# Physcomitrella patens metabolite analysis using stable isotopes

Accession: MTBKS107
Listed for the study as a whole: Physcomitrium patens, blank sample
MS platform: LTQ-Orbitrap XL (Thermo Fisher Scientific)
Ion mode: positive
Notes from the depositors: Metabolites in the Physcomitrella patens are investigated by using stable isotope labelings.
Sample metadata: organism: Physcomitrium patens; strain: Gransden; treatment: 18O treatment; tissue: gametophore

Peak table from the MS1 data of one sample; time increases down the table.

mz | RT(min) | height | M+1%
372.650 | 18.89 | 1.5e4 | 41
337.212 | 18.93 | 1.2e5 | 16
213.647 | 18.93 | 2.0e4 | 23
260.258 | 18.97 | 1.3e5 | 13
262.263 | 18.97 | 4.1e4 | 16
114.091 | 18.97 | 2.4e4 | -
450.161 | 18.97 | 2.1e4 | -
264.267 | 18.97 | 1.5e4 | -
388.254 | 19.01 | 7.0e4 | 15
443.170 | 19.01 | 4.2e4 | 42
371.228 | 19.01 | 1.7e4 | -
531.134 | 19.06 | 5.6e4 | 23
314.217 | 19.06 | 2.4e4 | -
438.197 | 19.06 | 2.2e4 | -
174.112 | 19.06 | 2.2e4 | -
406.747 | 19.06 | 1.6e4 | -
403.160 | 19.06 | 1.6e4 | -
507.692 | 19.06 | 1.5e4 | -
404.155 | 19.10 | 8.4e4 | 15
410.166 | 19.10 | 5.8e4 | 12
548.161 | 19.10 | 4.7e4 | 28
398.166 | 19.10 | 3.7e4 | -
451.168 | 19.10 | 2.9e4 | 41
352.142 | 19.10 | 1.7e4 | -
402.176 | 19.10 | 1.6e4 | -
375.129 | 19.10 | 1.5e4 | 16
305.189 | 19.10 | 1.5e4 | -
387.129 | 19.10 | 1.4e4 | -
756.291 | 19.14 | 8.1e4 | 41
382.161 | 19.14 | 6.8e4 | 17
380.653 | 19.14 | 4.3e4 | 33
760.300 | 19.14 | 4.2e4 | 35
358.197 | 19.14 | 3.7e4 | -
372.093 | 19.14 | 3.4e4 | -
147.044 | 19.14 | 3.3e4 | -
381.139 | 19.14 | 3.0e4 | -
381.656 | 19.14 | 2.9e4 | 12
466.192 | 19.14 | 1.6e4 | -
487.240 | 19.14 | 1.5e4 | -
217.097 | 19.18 | 7.4e4 | 11
222.652 | 19.18 | 5.0e4 | 33
171.149 | 19.22 | 1.3e5 | -
205.649 | 19.31 | 8.7e4 | 21
410.292 | 19.31 | 4.3e4 | 21
411.092 | 19.39 | 4.8e4 | -
446.129 | 19.39 | 4.6e4 | -
160.133 | 19.39 | 4.0e4 | -
385.317 | 19.39 | 2.4e4 | -
384.186 | 19.39 | 2.1e4 | -
194.160 | 19.39 | 1.9e4 | -
338.145 | 19.39 | 1.4e4 | -
377.146 | 19.44 | 3.2e4 | -
548.161 | 19.44 | 1.8e4 | -
783.067 | 19.44 | 1.6e4 | -
171.149 | 19.48 | 1.4e5 | -
274.238 | 19.48 | 1.1e5 | -
276.242 | 19.48 | 2.8e4 | -
375.203 | 19.48 | 1.8e4 | -
338.135 | 19.48 | 1.6e4 | -
199.988 | 19.52 | 1.1e5 | 2
443.170 | 19.52 | 8.7e4 | 54
507.692 | 19.52 | 4.7e4 | 33
410.166 | 19.52 | 2.8e4 | -
450.187 | 19.52 | 2.8e4 | -
362.207 | 19.52 | 2.4e4 | 15
112.018 | 19.52 | 1.7e4 | -
369.118 | 19.56 | 8.8e4 | 16
394.180 | 19.56 | 7.8e4 | 16
351.107 | 19.56 | 7.2e4 | 14
379.151 | 19.56 | 5.0e4 | -
390.140 | 19.56 | 4.5e4 | -
373.113 | 19.56 | 2.6e4 | -
387.129 | 19.56 | 2.4e4 | -
592.225 | 19.56 | 1.8e4 | -
409.111 | 19.56 | 1.7e4 | -
319.081 | 19.56 | 1.7e4 | -
355.102 | 19.56 | 1.5e4 | -
440.040 | 19.56 | 1.5e4 | -
102.091 | 19.60 | 9.7e4 | -
273.249 | 19.60 | 1.6e4 | -
245.186 | 19.60 | 1.4e4 | -
378.202 | 19.63 | 1.2e5 | 16
432.280 | 19.63 | 7.5e4 | 18
274.215 | 19.63 | 6.4e4 | -
545.427 | 19.63 | 4.9e4 | -
415.254 | 19.63 | 1.5e4 | -
273.222 | 19.67 | 1.1e5 | 13
463.182 | 19.67 | 5.6e4 | 20
273.233 | 19.67 | 4.8e4 | -
273.230 | 19.67 | 4.1e4 | -
273.200 | 19.67 | 4.0e4 | 16
436.171 | 19.67 | 2.9e4 | -
273.196 | 19.67 | 2.1e4 | 15
251.139 | 19.67 | 1.9e4 | -
273.191 | 19.67 | 1.5e4 | -
260.258 | 19.70 | 2.8e4 | -
383.164 | 19.70 | 2.2e4 | -
337.212 | 19.70 | 1.5e4 | -
258.243 | 19.74 | 2.0e4 | 25
552.170 | 19.78 | 6.9e4 | 22
513.124 | 19.78 | 5.7e4 | 26
535.143 | 19.78 | 4.3e4 | 21
574.270 | 19.78 | 2.3e4 | 24
517.132 | 19.78 | 1.6e4 | -
413.755 | 19.78 | 1.5e4 | -
378.649 | 19.82 | 1.4e5 | 38
379.651 | 19.82 | 4.6e4 | 39
380.653 | 19.82 | 3.7e4 | 31
381.655 | 19.82 | 2.1e4 | -
448.145 | 19.86 | 3.6e4 | -
267.180 | 19.90 | 3.2e4 | 12
538.213 | 19.90 | 3.1e4 | 21
284.207 | 19.90 | 2.9e4 | 15
159.084 | 19.90 | 1.7e4 | -
464.191 | 19.95 | 2.6e4 | 18
301.080 | 19.95 | 2.2e4 | -
303.085 | 19.95 | 2.1e4 | -
372.286 | 19.95 | 2.0e4 | -
299.076 | 19.95 | 1.9e4 | -
294.097 | 19.95 | 1.7e4 | -
165.043 | 19.95 | 1.5e4 | -
232.118 | 19.95 | 1.4e4 | -
171.149 | 19.99 | 1.4e5 | -
430.134 | 19.99 | 1.3e5 | 21
397.102 | 19.99 | 9.3e4 | 18
110.020 | 19.99 | 7.3e4 | -
432.139 | 19.99 | 5.7e4 | 17
111.020 | 19.99 | 5.4e4 | -
413.108 | 19.99 | 5.0e4 | 18
412.181 | 19.99 | 2.7e4 | 18
112.018 | 19.99 | 2.0e4 | -
377.144 | 19.99 | 1.8e4 | -
462.187 | 19.99 | 1.8e4 | -
415.112 | 19.99 | 1.8e4 | -
472.208 | 19.99 | 1.8e4 | -
314.217 | 19.99 | 1.7e4 | -
184.961 | 19.99 | 1.7e4 | -
201.008 | 19.99 | 1.5e4 | -
249.061 | 20.03 | 2.4e4 | -
346.132 | 20.03 | 2.1e4 | -
822.246 | 20.03 | 1.9e4 | 36
363.165 | 20.03 | 1.5e4 | -
340.160 | 20.07 | 5.4e4 | -
434.166 | 20.07 | 4.1e4 | -
398.202 | 20.07 | 1.9e4 | -
400.206 | 20.07 | 1.6e4 | -
756.291 | 20.11 | 7.8e4 | 40
760.300 | 20.11 | 4.5e4 | 37
238.201 | 20.11 | 2.5e4 | 13
210.170 | 20.11 | 2.4e4 | -
147.044 | 20.15 | 1.2e5 | 5
283.081 | 20.15 | 7.2e4 | 11
149.048 | 20.15 | 6.6e4 | -
285.086 | 20.15 | 6.0e4 | 12
193.143 | 20.15 | 5.4e4 | 8
446.129 | 20.15 | 5.2e4 | 18
260.258 | 20.15 | 3.6e4 | 15
332.872 | 20.15 | 3.4e4 | 54
287.090 | 20.15 | 2.8e4 | -
411.092 | 20.15 | 2.5e4 | -
429.103 | 20.15 | 2.4e4 | -
280.121 | 20.19 | 9.3e4 | 11
476.307 | 20.19 | 7.2e4 | 18
282.126 | 20.19 | 7.1e4 | -
391.160 | 20.19 | 3.6e4 | 13
393.164 | 20.19 | 2.8e4 | -
408.186 | 20.19 | 1.9e4 | -
284.130 | 20.19 | 1.8e4 | -
459.280 | 20.19 | 1.4e4 | -
102.091 | 20.23 | 1.0e5 | -
491.212 | 20.23 | 2.3e4 | -
400.124 | 20.27 | 7.3e4 | 19
443.170 | 20.27 | 2.8e4 | 53
460.145 | 20.32 | 9.8e4 | 19
275.160 | 20.32 | 8.5e4 | -
425.108 | 20.32 | 5.7e4 | -
443.118 | 20.32 | 4.1e4 | 15
657.393 | 20.32 | 2.3e4 | -
407.097 | 20.32 | 1.6e4 | -
309.191 | 20.36 | 1.0e5 | 13
390.140 | 20.36 | 8.6e4 | 14
147.138 | 20.36 | 7.2e4 | -
430.134 | 20.36 | 6.1e4 | 17
311.195 | 20.36 | 5.9e4 | 13
149.142 | 20.36 | 4.3e4 | -
348.192 | 20.36 | 4.0e4 | 19
326.217 | 20.36 | 3.3e4 | -
395.097 | 20.36 | 1.9e4 | -
473.202 | 20.36 | 1.8e4 | -
328.221 | 20.36 | 1.7e4 | -
129.127 | 20.36 | 1.4e4 | -
548.227 | 20.44 | 3.5e4 | 18
468.161 | 20.48 | 1.3e5 | 22
436.171 | 20.48 | 6.5e4 | 16
416.228 | 20.48 | 2.2e4 | -
288.231 | 20.48 | 1.5e4 | -
198.149 | 20.48 | 1.4e4 | -
346.132 | 20.52 | 8.2e4 | 17
350.207 | 20.52 | 3.8e4 | 24
474.161 | 20.52 | 2.4e4 | -
280.121 | 20.52 | 1.7e4 | -
282.126 | 20.52 | 1.5e4 | -
324.202 | 20.56 | 1.7e4 | -
274.238 | 20.60 | 3.9e4 | -
389.144 | 20.64 | 7.4e4 | 20
294.097 | 20.64 | 3.4e4 | -
404.203 | 20.64 | 2.3e4 | 15
296.101 | 20.64 | 1.6e4 | -
376.223 | 20.68 | 5.9e4 | 20
457.207 | 20.68 | 5.9e4 | 20
492.244 | 20.68 | 5.3e4 | 21
522.182 | 20.68 | 3.7e4 | -
328.233 | 20.68 | 2.7e4 | 14
439.196 | 20.68 | 2.2e4 | -
332.197 | 20.68 | 2.0e4 | -
506.217 | 20.68 | 1.7e4 | -
332.153 | 20.72 | 8.7e4 | 14
231.050 | 20.72 | 7.6e4 | 8
305.123 | 20.72 | 6.3e4 | 13
520.333 | 20.72 | 5.6e4 | 23
289.176 | 20.72 | 4.3e4 | -
287.113 | 20.72 | 3.1e4 | -
411.092 | 20.72 | 2.8e4 | -
127.039 | 20.72 | 2.7e4 | -
251.065 | 20.76 | 3.5e4 | -
171.149 | 20.80 | 1.3e5 | -
395.180 | 20.80 | 1.1e5 | 15
377.169 | 20.80 | 1.0e5 | 17
307.175 | 20.80 | 7.5e4 | 13
357.154 | 20.80 | 7.1e4 | 15
414.211 | 20.80 | 5.4e4 | 16
352.233 | 20.80 | 4.7e4 | 15
379.173 | 20.80 | 3.7e4 | -
397.184 | 20.80 | 3.4e4 | 20
339.144 | 20.80 | 2.8e4 | 22
377.087 | 20.80 | 2.6e4 | 19
145.122 | 20.80 | 2.6e4 | -
359.159 | 20.80 | 2.4e4 | 15
435.090 | 20.80 | 2.0e4 | -
324.202 | 20.80 | 1.8e4 | -
467.027 | 20.80 | 1.7e4 | -
262.128 | 20.80 | 1.6e4 | -
458.166 | 20.80 | 1.4e4 | -
260.258 | 20.85 | 1.9e4 | -
249.061 | 20.89 | 1.2e5 | 9
352.160 | 20.89 | 4.3e4 | -
420.150 | 20.89 | 2.5e4 | -
385.113 | 20.89 | 2.2e4 | -
158.961 | 20.93 | 1.1e5 | 3
461.195 | 20.93 | 5.8e4 | 19
145.050 | 20.93 | 2.5e4 | -
702.224 | 20.93 | 2.3e4 | -
475.175 | 20.97 | 1.6e4 | -
429.176 | 21.02 | 4.3e4 | 23
459.223 | 21.02 | 4.0e4 | -
772.286 | 21.02 | 1.5e4 | -
409.164 | 21.05 | 6.7e4 | 11
443.118 | 21.05 | 6.0e4 | 22
411.168 | 21.05 | 5.4e4 | 14
386.647 | 21.05 | 4.2e4 | 34
287.243 | 21.09 | 1.4e5 | 15
287.213 | 21.09 | 7.0e4 | 28
293.087 | 21.09 | 5.5e4 | -
287.276 | 21.09 | 3.8e4 | -
536.343 | 21.09 | 3.8e4 | 34
393.140 | 21.09 | 1.9e4 | -
407.097 | 21.09 | 1.9e4 | -
177.055 | 21.09 | 1.9e4 | -
522.182 | 21.09 | 1.6e4 | -
384.186 | 21.12 | 1.2e5 | 14
311.097 | 21.12 | 6.8e4 | -
288.226 | 21.12 | 5.6e4 | -
287.257 | 21.12 | 5.2e4 | 16
287.184 | 21.12 | 5.1e4 | -
275.076 | 21.12 | 2.5e4 | -
132.102 | 21.12 | 2.1e4 | -
401.594 | 21.12 | 1.9e4 | -
636.454 | 21.12 | 1.4e4 | -
288.257 | 21.12 | 1.4e4 | -
111.117 | 21.15 | 1.3e5 | 7
564.359 | 21.15 | 6.1e4 | 21
200.165 | 21.15 | 3.1e4 | -
392.218 | 21.15 | 2.7e4 | -
188.621 | 21.15 | 1.7e4 | -
651.266 | 21.15 | 1.7e4 | 49
188.628 | 21.15 | 1.7e4 | -
188.624 | 21.15 | 1.6e4 | -
188.632 | 21.15 | 1.5e4 | -
188.636 | 21.15 | 1.4e4 | -
129.127 | 21.18 | 1.1e5 | -
287.207 | 21.18 | 6.3e4 | 12
287.190 | 21.18 | 2.7e4 | -
147.138 | 21.18 | 2.3e4 | -
339.174 | 21.22 | 3.2e4 | -
483.180 | 21.22 | 2.9e4 | -
801.332 | 21.22 | 2.4e4 | 46
797.324 | 21.26 | 2.6e4 | 45
468.161 | 21.29 | 1.1e5 | 18
344.254 | 21.33 | 2.7e4 | -
476.166 | 21.38 | 2.8e4 | -
171.149 | 21.42 | 1.4e5 | -
317.123 | 21.42 | 8.3e4 | 15
357.215 | 21.42 | 5.8e4 | 30
526.809 | 21.42 | 4.2e4 | 52
713.422 | 21.42 | 3.8e4 | 34
536.343 | 21.42 | 3.4e4 | -
299.113 | 21.42 | 3.0e4 | -
538.347 | 21.42 | 2.7e4 | -
335.134 | 21.42 | 2.6e4 | -
332.197 | 21.42 | 1.7e4 | -
357.116 | 21.42 | 1.7e4 | -
490.228 | 21.46 | 1.2e5 | 22
102.091 | 21.46 | 1.1e5 | -
189.127 | 21.46 | 6.2e4 | -
694.255 | 21.46 | 5.2e4 | 36
362.207 | 21.46 | 4.1e4 | -
210.149 | 21.46 | 2.4e4 | -
1052.610 | 21.46 | 2.0e4 | -
193.122 | 21.46 | 1.7e4 | -
364.212 | 21.46 | 1.5e4 | -
252.087 | 21.49 | 8.1e4 | 10
346.221 | 21.49 | 7.0e4 | -
378.202 | 21.49 | 4.7e4 | 17
394.197 | 21.49 | 4.1e4 | 20
346.201 | 21.49 | 3.5e4 | -
455.191 | 21.49 | 2.6e4 | -
346.190 | 21.49 | 1.8e4 | -
391.160 | 21.49 | 1.6e4 | -
832.323 | 21.49 | 1.6e4 | -
494.237 | 21.49 | 1.5e4 | -
211.542 | 21.53 | 1.3e5 | 14
307.081 | 21.53 | 1.2e5 | 13
573.145 | 21.53 | 1.1e5 | 24
438.048 | 21.53 | 1.1e5 | 20
219.528 | 21.53 | 8.2e4 | 14
220.082 | 21.53 | 8.0e4 | -
367.060 | 21.53 | 6.9e4 | 16
370.062 | 21.53 | 6.6e4 | -
461.093 | 21.53 | 6.3e4 | 16
231.050 | 21.53 | 6.2e4 | 8
437.040 | 21.53 | 6.1e4 | -
249.061 | 21.53 | 5.4e4 | -
362.076 | 21.53 | 4.8e4 | 44
203.070 | 21.53 | 4.5e4 | 10
739.117 | 21.53 | 4.5e4 | 28
707.179 | 21.53 | 3.9e4 | 27
185.060 | 21.53 | 3.7e4 | -
127.039 | 21.53 | 3.6e4 | -
738.109 | 21.53 | 3.5e4 | -
1044.319 | 21.53 | 3.5e4 | -
203.553 | 21.53 | 3.5e4 | -
381.058 | 21.53 | 3.4e4 | 23
413.066 | 21.53 | 3.4e4 | 18
1027.293 | 21.53 | 3.3e4 | -
709.155 | 21.53 | 3.1e4 | 29
290.087 | 21.53 | 2.8e4 | -
478.067 | 21.53 | 2.8e4 | 16
397.022 | 21.53 | 2.7e4 | -
555.134 | 21.53 | 2.6e4 | -
396.014 | 21.53 | 2.6e4 | -
220.528 | 21.53 | 2.5e4 | -
443.082 | 21.53 | 2.5e4 | -
199.014 | 21.53 | 2.4e4 | -
1080.204 | 21.53 | 2.3e4 | 93
342.999 | 21.53 | 2.2e4 | -
189.039 | 21.53 | 2.2e4 | -
541.110 | 21.53 | 2.2e4 | -
387.067 | 21.53 | 1.7e4 | -
538.140 | 21.53 | 1.7e4 | -
1051.251 | 21.53 | 1.6e4 | -
644.067 | 21.53 | 1.5e4 | -
365.084 | 21.56 | 8.0e4 | 19
608.385 | 21.56 | 3.9e4 | 29
346.224 | 21.56 | 3.3e4 | -
360.118 | 21.56 | 2.5e4 | -
346.235 | 21.56 | 1.6e4 | -
388.160 | 21.60 | 5.0e4 | 15
360.141 | 21.60 | 1.8e4 | -
431.676 | 21.64 | 6.7e4 | 43
543.280 | 21.64 | 2.4e4 | 22
738.280 | 21.64 | 2.4e4 | -
113.133 | 21.64 | 1.8e4 | -
288.144 | 21.64 | 1.8e4 | -
354.165 | 21.68 | 9.6e4 | 14
432.678 | 21.68 | 7.2e4 | 37
433.680 | 21.68 | 5.8e4 | 42
434.682 | 21.68 | 3.6e4 | 33
378.649 | 21.72 | 2.9e4 | 46
210.149 | 21.72 | 2.2e4 | -
404.218 | 21.76 | 1.7e4 | -
258.243 | 21.76 | 1.5e4 | -
233.186 | 21.80 | 5.4e4 | -
170.118 | 21.80 | 2.3e4 | -
799.328 | 21.80 | 1.7e4 | -
364.223 | 21.85 | 1.1e5 | 17
390.139 | 21.85 | 1.8e4 | -
418.244 | 21.85 | 1.7e4 | -
436.181 | 21.85 | 1.5e4 | 17
302.269 | 21.89 | 4.9e4 | -
492.244 | 21.89 | 3.3e4 | 26
